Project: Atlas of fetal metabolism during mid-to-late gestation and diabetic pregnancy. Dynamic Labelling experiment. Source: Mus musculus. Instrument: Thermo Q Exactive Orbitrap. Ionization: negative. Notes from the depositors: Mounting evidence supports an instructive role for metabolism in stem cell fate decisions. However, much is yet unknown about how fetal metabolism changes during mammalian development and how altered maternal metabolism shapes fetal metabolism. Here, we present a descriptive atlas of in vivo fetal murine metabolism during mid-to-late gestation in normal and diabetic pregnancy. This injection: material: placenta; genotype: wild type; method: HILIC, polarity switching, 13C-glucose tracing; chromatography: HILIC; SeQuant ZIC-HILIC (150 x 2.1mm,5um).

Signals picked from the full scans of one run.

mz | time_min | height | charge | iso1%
199.0964 | 4.83 | 2.5e4 | - | -
281.1499 | 4.83 | 2.4e4 | - | -
307.1655 | 4.83 | 2.2e4 | - | -
170.0940 | 4.83 | 2.1e4 | - | -
202.0711 | 4.83 | 1.9e4 | - | -
208.0969 | 4.83 | 1.8e4 | - | -
125.0958 | 4.83 | 1.8e4 | - | -
216.0869 | 4.83 | 1.8e4 | - | -
123.0438 | 4.83 | 1.7e4 | - | -
125.0595 | 4.83 | 1.6e4 | - | -
74.9894 | 4.83 | 1.6e4 | - | -
131.0700 | 4.83 | 1.5e4 | - | -
96.9587 | 4.83 | 1.5e4 | - | -
258.1814 | 4.83 | 1.4e4 | - | -
121.0394 | 4.83 | 1.4e4 | - | -
195.0499 | 4.83 | 1.4e4 | - | -
210.1125 | 4.83 | 1.2e4 | - | -
253.0185 | 4.88 | 2.3e5 | - | -
270.0829 | 4.88 | 2.2e5 | 1 | 23
140.0703 | 4.88 | 1.9e5 | - | -
100.0390 | 4.88 | 1.6e5 | - | -
880.5439 | 4.88 | 1.5e5 | 1 | 43
763.4649 | 4.88 | 1.2e5 | 1 | 45
268.0699 | 4.88 | 1.1e5 | - | -
646.3863 | 4.88 | 8.3e4 | 1 | 36
997.6229 | 4.88 | 6.6e4 | - | -
116.0752 | 4.88 | 6.2e4 | - | -
86.0234 | 4.88 | 5.6e4 | - | -
168.0402 | 4.88 | 5.3e4 | - | -
252.0222 | 4.88 | 5.1e4 | - | -
187.0838 | 4.88 | 4.6e4 | - | -
235.0077 | 4.88 | 4.2e4 | - | -
188.0916 | 4.88 | 3.2e4 | - | -
265.0935 | 4.88 | 2.9e4 | - | -
283.1325 | 4.88 | 2.7e4 | - | -
310.0956 | 4.88 | 2.7e4 | - | -
535.1522 | 4.88 | 2.4e4 | - | -
172.0603 | 4.88 | 2.4e4 | - | -
136.0503 | 4.88 | 2.3e4 | - | -
501.2301 | 4.88 | 2.2e4 | - | -
108.0441 | 4.88 | 1.6e4 | - | -
223.1078 | 4.88 | 1.5e4 | - | -
336.3264 | 4.88 | 1.4e4 | - | -
124.0060 | 4.88 | 1.3e4 | - | -
170.0446 | 4.88 | 1.3e4 | - | -
155.0337 | 4.88 | 1.0e4 | - | -
126.0183 | 4.94 | 2.2e5 | - | -
144.0289 | 4.94 | 2.0e5 | - | -
406.1332 | 4.94 | 1.1e5 | 1 | 19
322.0593 | 4.94 | 1.1e5 | - | -
127.0499 | 4.94 | 1.0e5 | - | -
82.0285 | 4.94 | 6.2e4 | - | -
185.0920 | 4.94 | 5.5e4 | - | -
201.1121 | 4.94 | 4.8e4 | - | -
169.0604 | 4.94 | 3.5e4 | - | -
143.0812 | 4.94 | 2.4e4 | - | -
283.0678 | 4.94 | 2.3e4 | - | -
125.0706 | 4.94 | 1.9e4 | - | -
109.0281 | 4.94 | 1.5e4 | - | -
168.0806 | 4.94 | 1.5e4 | - | -
191.0006 | 4.94 | 1.3e4 | - | -
200.1725 | 4.94 | 1.2e4 | - | -
98.0234 | 4.99 | 2.3e5 | - | -
145.0605 | 4.99 | 2.0e5 | - | -
173.0079 | 4.99 | 1.9e5 | - | -
104.0339 | 4.99 | 1.4e5 | - | -
84.0441 | 4.99 | 1.2e5 | - | -
478.1598 | 4.99 | 6.3e4 | - | -
289.0548 | 4.99 | 5.7e4 | - | -
70.0285 | 4.99 | 4.6e4 | - | -
455.0836 | 4.99 | 4.0e4 | - | -
182.0116 | 4.99 | 3.7e4 | - | -
134.9717 | 4.99 | 3.4e4 | - | -
310.1288 | 4.99 | 3.0e4 | - | -
250.0561 | 4.99 | 2.3e4 | - | -
185.0556 | 4.99 | 2.3e4 | - | -
157.0117 | 4.99 | 2.0e4 | - | -
343.1134 | 4.99 | 2.0e4 | - | -
134.8637 | 4.99 | 1.8e4 | - | -
152.0464 | 4.99 | 1.5e4 | - | -
237.0907 | 4.99 | 1.5e4 | - | -
127.8960 | 4.99 | 1.5e4 | - | -
130.9298 | 4.99 | 1.4e4 | - | -
195.0434 | 5.05 | 1.5e5 | 1 | 11
116.0492 | 5.05 | 1.3e5 | - | -
119.0336 | 5.05 | 1.2e5 | - | -
320.1606 | 5.05 | 1.2e5 | - | -
390.1330 | 5.05 | 7.2e4 | - | -
176.0010 | 5.05 | 6.7e4 | - | -
192.0325 | 5.05 | 6.0e4 | - | -
366.1030 | 5.05 | 5.9e4 | - | -
208.9848 | 5.05 | 5.0e4 | - | -
142.0649 | 5.05 | 4.2e4 | - | -
447.2084 | 5.05 | 3.9e4 | - | -
241.0376 | 5.05 | 3.5e4 | - | -
159.0915 | 5.05 | 3.0e4 | - | -
124.0503 | 5.05 | 1.8e4 | - | -
210.0432 | 5.05 | 1.6e4 | - | -
418.1830 | 5.05 | 1.6e4 | - | -
239.0588 | 5.05 | 1.2e4 | - | -
226.9954 | 5.10 | 2.2e5 | - | -
203.0665 | 5.10 | 1.8e5 | - | -
414.1694 | 5.10 | 1.8e5 | 1 | 19
173.0555 | 5.10 | 1.1e5 | - | -
228.9925 | 5.10 | 8.0e4 | - | -
392.1253 | 5.10 | 7.3e4 | - | -
265.0565 | 5.10 | 6.5e4 | - | -
278.1238 | 5.10 | 3.9e4 | - | -
158.0599 | 5.10 | 1.8e4 | - | -
164.9826 | 5.10 | 1.4e4 | - | -
122.0234 | 5.10 | 1.4e4 | - | -
80.0104 | 5.10 | 1.2e4 | - | -
94.9823 | 5.10 | 1.1e4 | - | -
136.0391 | 5.16 | 2.0e5 | - | -
122.9744 | 5.16 | 1.3e5 | - | -
337.0434 | 5.16 | 8.5e4 | - | -
276.9309 | 5.16 | 7.1e4 | - | -
154.0497 | 5.16 | 7.0e4 | - | -
256.0587 | 5.16 | 5.2e4 | - | -
110.0598 | 5.16 | 3.5e4 | - | -
185.0209 | 5.16 | 3.3e4 | - | -
166.0471 | 5.16 | 2.9e4 | - | -
256.0933 | 5.16 | 2.6e4 | - | -
176.0315 | 5.16 | 2.6e4 | - | -
457.1554 | 5.16 | 2.3e4 | - | -
141.0656 | 5.16 | 2.3e4 | - | -
224.0820 | 5.16 | 1.5e4 | - | -
137.0343 | 5.21 | 1.0e5 | - | -
173.9563 | 5.21 | 7.7e4 | - | -
174.9535 | 5.21 | 5.2e4 | - | -
222.0974 | 5.21 | 4.5e4 | - | -
223.0271 | 5.21 | 3.9e4 | - | -
156.9429 | 5.21 | 3.2e4 | - | -
182.0559 | 5.21 | 2.3e4 | - | -
410.0410 | 5.21 | 2.0e4 | - | -
254.9058 | 5.21 | 1.0e4 | - | -
198.9532 | 5.27 | 1.7e5 | - | -
377.1411 | 5.27 | 7.8e4 | 1 | 14
155.0449 | 5.27 | 7.3e4 | - | -
103.0136 | 5.27 | 5.5e4 | - | -
216.0980 | 5.27 | 5.0e4 | - | -
248.0678 | 5.27 | 4.7e4 | - | -
155.9456 | 5.27 | 4.5e4 | - | -
197.9568 | 5.27 | 4.5e4 | - | -
392.0305 | 5.27 | 3.3e4 | - | -
230.1024 | 5.27 | 3.1e4 | - | -
387.9969 | 5.27 | 2.0e4 | - | -
199.9529 | 5.27 | 1.9e4 | - | -
215.0663 | 5.27 | 1.9e4 | - | -
219.9390 | 5.27 | 1.8e4 | - | -
350.1084 | 5.27 | 1.6e4 | - | -
345.0112 | 5.27 | 1.5e4 | - | -
297.0457 | 5.27 | 1.1e4 | - | -
371.9733 | 5.33 | 1.3e5 | - | -
75.0074 | 5.33 | 1.2e5 | - | -
213.0003 | 5.33 | 9.5e4 | - | -
391.0318 | 5.33 | 7.6e4 | - | -
220.9352 | 5.33 | 6.6e4 | - | -
402.1065 | 5.33 | 3.6e4 | - | -
363.0732 | 5.33 | 3.3e4 | - | -
264.0595 | 5.33 | 3.0e4 | - | -
231.0409 | 5.33 | 2.9e4 | - | -
359.1238 | 5.33 | 2.8e4 | - | -
217.0151 | 5.33 | 2.7e4 | - | -
155.0144 | 5.33 | 2.5e4 | - | -
173.0250 | 5.33 | 2.4e4 | - | -
110.0346 | 5.33 | 2.2e4 | - | -
402.0440 | 5.33 | 1.7e4 | - | -
210.0798 | 5.33 | 1.4e4 | - | -
99.9244 | 5.33 | 1.3e4 | - | -
169.0523 | 5.33 | 1.2e4 | - | -
259.1292 | 5.38 | 1.5e5 | - | -
293.9965 | 5.38 | 1.1e5 | - | -
251.0029 | 5.38 | 6.1e4 | - | -
199.0366 | 5.38 | 6.1e4 | - | -
149.0442 | 5.38 | 5.8e4 | - | -
292.1661 | 5.38 | 4.3e4 | - | -
113.0343 | 5.38 | 3.4e4 | - | -
450.9470 | 5.38 | 3.3e4 | - | -
328.9242 | 5.38 | 2.5e4 | - | -
138.9861 | 5.38 | 2.4e4 | - | -
232.9921 | 5.38 | 2.1e4 | - | -
281.1110 | 5.38 | 1.9e4 | - | -
132.9221 | 5.38 | 1.7e4 | - | -
110.0710 | 5.38 | 1.4e4 | - | -
146.0809 | 5.44 | 2.0e5 | - | -
265.0435 | 5.44 | 1.0e5 | - | -
293.1137 | 5.44 | 5.5e4 | - | -
390.9802 | 5.44 | 4.7e4 | - | -
183.0399 | 5.44 | 2.5e4 | - | -
157.0242 | 5.44 | 2.4e4 | - | -
252.9930 | 5.44 | 2.1e4 | - | -
454.1485 | 5.44 | 1.9e4 | - | -
202.1186 | 5.44 | 1.7e4 | - | -
308.1244 | 5.44 | 1.6e4 | - | -
404.1665 | 5.44 | 1.5e4 | - | -
258.9203 | 5.49 | 1.7e5 | - | -
108.0189 | 5.49 | 1.2e5 | - | -
152.0218 | 5.49 | 1.1e5 | - | -
171.0650 | 5.49 | 8.8e4 | - | -
